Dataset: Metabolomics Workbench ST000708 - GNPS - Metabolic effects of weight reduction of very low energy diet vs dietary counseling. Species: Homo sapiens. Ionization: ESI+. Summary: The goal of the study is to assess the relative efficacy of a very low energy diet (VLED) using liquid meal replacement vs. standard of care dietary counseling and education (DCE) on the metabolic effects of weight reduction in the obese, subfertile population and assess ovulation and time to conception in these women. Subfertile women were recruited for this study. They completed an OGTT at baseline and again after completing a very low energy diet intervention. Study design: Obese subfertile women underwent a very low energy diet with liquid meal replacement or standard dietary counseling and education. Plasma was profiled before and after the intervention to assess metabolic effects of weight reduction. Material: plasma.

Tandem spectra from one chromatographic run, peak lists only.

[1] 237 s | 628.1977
371.1028 100
355.0688 92
628.1974 70
223.0623 25
266.9997 25
445.1204 24
281.0492 20
429.0898 16
341.0184 15
297.0804 9
207.0338 7
593.1607 6
611.1744 4

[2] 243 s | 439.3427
439.3376 100
351.3268 32
421.3685 22
422.2425 20
333.3116 17
333.3204 15
315.2948 15
214.9576 11
318.9763 8
277.0313 8
421.3410 7
281.2424 6
109.0969 5
395.3538 5
335.3369 4
127.0702 3
121.1008 3
361.3078 2
81.0760 2
281.2607 2
175.1476 2

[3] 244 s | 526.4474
526.4421 100
88.1139 49
473.4358 38
365.2742 24
327.2041 20
438.4438 17
491.4604 12
509.4463 11
491.4360 11
485.2269 4
217.1568 2

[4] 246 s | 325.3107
223.1062 100
283.1764 88
208.1723 75
88.1136 71
224.1081 67
69.0716 64
307.2960 62
308.1740 57
220.9716 50
227.2022 43
224.1330 42
127.0877 41
266.1826 41
289.2901 41
149.1306 36
308.2690 35
84.0827 33
223.1367 31
242.1204 31
265.2144 31
171.1428 30
153.1412 30
182.0628 30
139.0122 30
242.1815 29
213.1965 29
266.1543 29
307.0490 27

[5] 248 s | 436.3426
436.3432 100
391.2875 59
149.0233 59
279.1581 13
167.0349 12
419.3216 8
113.1317 6
390.3324 5
294.2068 4
261.1434 3
279.1873 3
278.2071 3
57.0745 3
248.1971 3

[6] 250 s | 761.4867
761.4893 100
219.1741 74
744.4567 9
179.1049 4

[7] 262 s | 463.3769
463.3825 100
445.3734 26
446.1270 22
342.0196 17
430.0877 13
341.0196 8
430.1095 4
139.0737 3
417.3717 3
347.3295 3
342.9900 3
127.0754 2
325.9952 2
177.0878 2
431.3504 2
147.0682 1
403.2664 1
403.3580 1
207.0304 1

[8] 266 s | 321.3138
321.3129 100
200.9707 17
303.2981 10
196.1068 6
135.1219 5
220.1309 5
196.1413 5
279.2159 4
156.9693 4
95.0828 3
83.0870 3
165.1668 3
81.0720 2
55.0639 2
69.0742 1

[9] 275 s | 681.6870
344.3500 100
621.3138 61
681.6827 29
565.2482 7
509.1902 7
664.4676 5

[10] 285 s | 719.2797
719.2802 100
184.0726 17
659.2618 4
367.0963 2
701.5582 2
465.3406 2
325.0837 1

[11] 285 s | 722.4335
722.4299 100
621.3119 60
102.1281 20
509.1863 5
565.2497 4

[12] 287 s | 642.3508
625.3215 100
642.3556 18
569.2634 13
513.1991 9
512.1969 4
601.4249 4
456.1256 4

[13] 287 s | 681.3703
621.3129 100
509.1871 27
565.2503 24
453.1229 7
335.1779 6

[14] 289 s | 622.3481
510.1913 100
566.2546 73
509.1863 34
454.1272 24
223.0515 16
453.1234 15
336.1808 15
279.1165 12
335.1789 12
565.2535 11
280.1178 11
272.2080 10
434.1598 9
224.0552 8
271.2052 8
433.1544 5
397.0611 5

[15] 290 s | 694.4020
694.4022 100
579.5369 100
621.3075 12
74.0971 9
621.3300 6
634.3904 4
186.0773 4

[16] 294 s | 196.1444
113.9518 100
154.9786 89
196.1407 40
154.0990 28
71.9420 22
113.9894 19
112.0528 19
69.9602 13
161.1000 9
84.0615 6
69.9669 5
136.0934 4

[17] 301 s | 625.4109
565.3336 100
105.0688 53
565.3101 42
594.2051 15
505.3211 14
493.2297 14
414.4521 12
95.0914 12
79.0725 11
565.3822 7
485.3481 7

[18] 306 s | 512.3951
435.3498 100
407.3546 85
375.3216 47
449.3612 34
495.3763 29
391.3566 29
389.3478 27
379.3625 26
125.0590 23
421.3585 21
417.3371 20
373.3428 20
417.3564 20
335.3277 16
327.2053 16
317.3177 15
494.4784 15
421.3731 13
495.3541 12
381.3356 12
495.4089 11
467.3721 11
141.0561 10
101.0649 10
327.2246 9
323.3367 7
477.3339 6
477.3771 6

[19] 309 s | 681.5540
681.5516 100
622.4838 28
498.4840 13
468.4760 3
498.5238 2
474.4736 2
621.3139 2
492.4760 1

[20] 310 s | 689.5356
681.5663 100
638.4595 37
622.4916 34
681.5410 21
671.5240 20
184.0718 13
497.4742 12
237.2529 9
514.4766 9
498.4859 9
237.2347 8
184.0657 7
682.5753 5
491.4660 4

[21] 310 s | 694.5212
694.5175 100
492.4696 12
474.4707 11
579.5287 11
664.9777 6
579.5599 4
448.7764 3
448.8042 3
654.4401 2
665.0082 2
635.4444 2
474.4858 2
436.2391 1
579.5049 1
184.0722 1
654.4172 1
280.2650 1
492.5251 1

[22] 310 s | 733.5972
675.5440 100
184.0720 65
675.5820 12
715.5656 6

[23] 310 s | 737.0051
737.0084 100
697.5237 54
514.4622 39
697.5484 29
638.4634 29
699.5392 18
698.5370 18
694.5076 18
640.4692 17
540.4889 16
708.0323 12
541.5016 11
474.4756 10
639.4517 6

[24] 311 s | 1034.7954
697.5204 100
1034.8068 23
638.4522 21
698.5194 17
697.5573 9
514.4446 7
514.4750 5

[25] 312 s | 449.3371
59.0629 100
419.2589 41
59.0732 25
366.1610 16
328.9401 10

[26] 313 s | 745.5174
713.4898 100
745.5184 51
642.4269 36
184.0734 6
633.3535 6
540.4992 5
723.5535 4

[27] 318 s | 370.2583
370.2570 100
162.9463 30
361.2530 20
262.2508 11
222.0202 8
118.9177 5
355.2483 4
335.3190 4
184.0703 3
353.1841 3
361.2815 2
294.2160 2
86.1006 2
353.2690 2
353.3370 2
166.0565 2
69.0711 1
136.9368 1
104.1044 1
136.9271 1
353.3022 1
317.3301 1

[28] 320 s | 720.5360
720.5344 100
518.4910 11
500.4820 9
690.9988 6
680.4402 3
461.7921 2
184.0708 2
691.5003 1
262.2494 1
718.2426 1
280.2600 1
654.4339 1
650.4429 1
690.9697 1
680.4077 1
489.2866 1

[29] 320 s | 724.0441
665.4709 100
664.4670 64
541.4818 56
540.4765 49
724.0451 10
722.2410 5

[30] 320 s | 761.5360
761.5410 100
723.5449 43
219.1741 34
688.4000 28
664.4703 25
731.5246 22
744.4493 14
701.9843 11
632.3393 10
184.0741 9
540.4646 9
724.5332 7
540.5121 6
185.0795 6
650.4389 6
724.5704 4
703.5678 4
732.0316 4
444.2555 2
744.4828 2
526.3024 2
163.1142 2
444.2273 2

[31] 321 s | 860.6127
860.6202 100
842.6093 70
518.4938 44
262.2524 12
414.2639 9
500.4818 8
536.4983 8
413.2637 8
800.5176 4
680.5425 4
723.5349 3
800.4477 3
518.5448 3
264.2679 3

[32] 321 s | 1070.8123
1070.8048 100
724.5676 12
723.5538 12
711.5328 5
104.1075 3
1039.9282 3
726.5638 1
724.5146 1
720.5272 1

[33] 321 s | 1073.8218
723.5428 100
724.5430 23
1073.8370 23
540.4861 16
664.4861 11
664.4677 8
1032.7922 4

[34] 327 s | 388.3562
388.3581 100
371.3223 45
371.2386 20
129.0554 20
147.0699 10
111.0455 9
371.3514 5
355.0702 5
328.0844 5
259.1891 4
241.1828 4
241.1675 3

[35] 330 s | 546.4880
100.1118 100
464.2487 4

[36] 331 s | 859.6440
413.2659 100
859.6525 28
469.3602 12
283.0172 5

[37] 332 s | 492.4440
363.1717 100
475.3008 97
419.2374 84
492.4448 69
102.1287 68
391.2825 41
149.0212 31
429.3705 27
307.1175 21
251.0415 21
475.3284 14
447.3619 14
429.3939 9
101.1109 9
149.0354 8
167.0314 6

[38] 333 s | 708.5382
708.5425 100
488.4778 10
679.0027 6
506.5081 5
495.4983 5
184.0819 3
88.1152 3
72.0820 2
250.2605 2
488.4529 1
488.4950 1
184.0675 1
86.1024 1

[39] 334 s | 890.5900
613.5188 100
873.5495 21
890.5792 12
327.2872 7
752.5123 5
830.5091 5
860.4780 4

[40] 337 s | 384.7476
319.1928 100
384.7515 29
267.1590 8

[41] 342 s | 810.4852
725.5545 100
752.5242 52
666.4760 29
184.0718 24
693.4431 22
666.5015 9
542.5010 8
627.5106 7
725.6003 6
625.5151 6
542.4681 5
645.4377 5
780.4988 5

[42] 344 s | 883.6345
883.6274 100
823.5247 69
606.5458 14
605.5394 10
823.5719 10
823.4792 8
604.5350 7
304.0186 6
866.5628 5
100.1137 4
734.4464 4
666.5013 3
720.4545 3

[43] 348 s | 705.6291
184.0728 100
185.0760 38
186.0766 16
687.5725 6

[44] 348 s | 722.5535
722.5520 100
693.0121 7
682.4427 6
502.4982 6
520.5048 5
184.0736 4
462.8008 4
520.5294 3
280.2634 2
693.0470 1
346.0128 1
286.9331 1

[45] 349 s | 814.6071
756.5555 100
814.6127 17
184.0720 11
631.4662 5

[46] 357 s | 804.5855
745.4787 100
621.4861 84
599.5024 18
146.9814 8

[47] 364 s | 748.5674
748.5633 100
732.5606 13
184.0729 8
719.0305 4
185.0740 3
546.5452 2
740.5924 2
528.5190 2
185.0834 2
708.4404 1
546.5740 1
528.4979 1

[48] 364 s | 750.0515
750.0412 100
478.3266 12
549.4916 9
504.3365 8
476.3100 7
708.4656 4
472.2824 4
546.5228 3
184.0671 2
727.5828 1

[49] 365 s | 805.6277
746.4817 100
622.4874 79
184.0723 21
600.5094 12
621.4854 10
146.9801 7
745.4757 6
782.5746 4
802.9655 4

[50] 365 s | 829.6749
770.4830 100
646.4860 89
645.4884 13
624.5114 12
184.0726 5

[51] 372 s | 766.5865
581.5416 100
625.5070 65
184.0729 45
580.5397 17
579.5368 13
624.5110 7
623.5054 4
